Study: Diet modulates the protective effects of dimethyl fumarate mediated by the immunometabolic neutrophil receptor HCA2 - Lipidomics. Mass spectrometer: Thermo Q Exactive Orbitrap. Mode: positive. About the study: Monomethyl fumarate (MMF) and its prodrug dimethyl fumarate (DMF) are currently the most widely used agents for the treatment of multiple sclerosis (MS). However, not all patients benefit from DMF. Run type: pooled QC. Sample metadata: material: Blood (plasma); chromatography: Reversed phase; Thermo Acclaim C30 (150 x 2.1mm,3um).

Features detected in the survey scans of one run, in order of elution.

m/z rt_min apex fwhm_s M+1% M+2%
1641.088 7.95 2.6e6 16 129 57
1663.067 7.95 2.3e6 16 100 72
782.665 7.95 2.0e6 12 48 -
738.541 7.95 1.6e6 16 39 -
1182.824 7.95 1.6e6 12 73 -
804.609 7.95 1.3e6 15 - -
1087.684 7.95 1.3e6 9 - -
1207.832 7.95 1.2e6 9 88 -
715.574 7.95 9.7e5 13 - -
936.653 7.95 9.6e5 19 77 -
782.450 7.95 8.7e5 14 - -
1065.700 7.95 8.2e5 12 45 -
1626.083 7.95 6.2e5 21 - -
790.572 7.95 5.3e5 29 - -
1620.095 7.95 5.2e5 28 - -
817.050 7.95 5.2e5 12 - -
1699.061 7.95 4.9e5 18 - -
714.504 7.95 4.6e5 25 - -
1685.558 7.95 4.1e5 12 88 -
1648.078 7.95 3.8e5 12 - -
573.487 7.95 3.5e5 14 - -
888.511 7.95 3.4e5 28 - -
1089.691 7.95 3.1e5 9 - -
902.573 8.00 7.8e6 14 50 13
907.529 8.00 3.7e6 14 50 12
820.523 8.00 3.7e6 15 57 -
1195.328 8.00 2.7e6 12 122 -
885.547 8.00 2.4e6 14 89 40
889.526 8.00 2.4e6 15 47 -
1689.086 8.00 2.4e6 11 70 45
1667.104 8.00 2.3e6 11 76 60
586.436 8.00 1.8e6 11 54 -
805.052 8.00 1.7e6 12 33 -
1711.068 8.00 1.7e6 12 109 63
1654.093 8.00 1.3e6 18 99 76
841.617 8.00 1.0e6 18 63 -
1660.128 8.00 1.0e6 9 - -
1229.827 8.00 1.0e6 11 - -
1008.511 8.00 9.9e5 18 42 -
1573.097 8.00 8.5e5 11 78 -
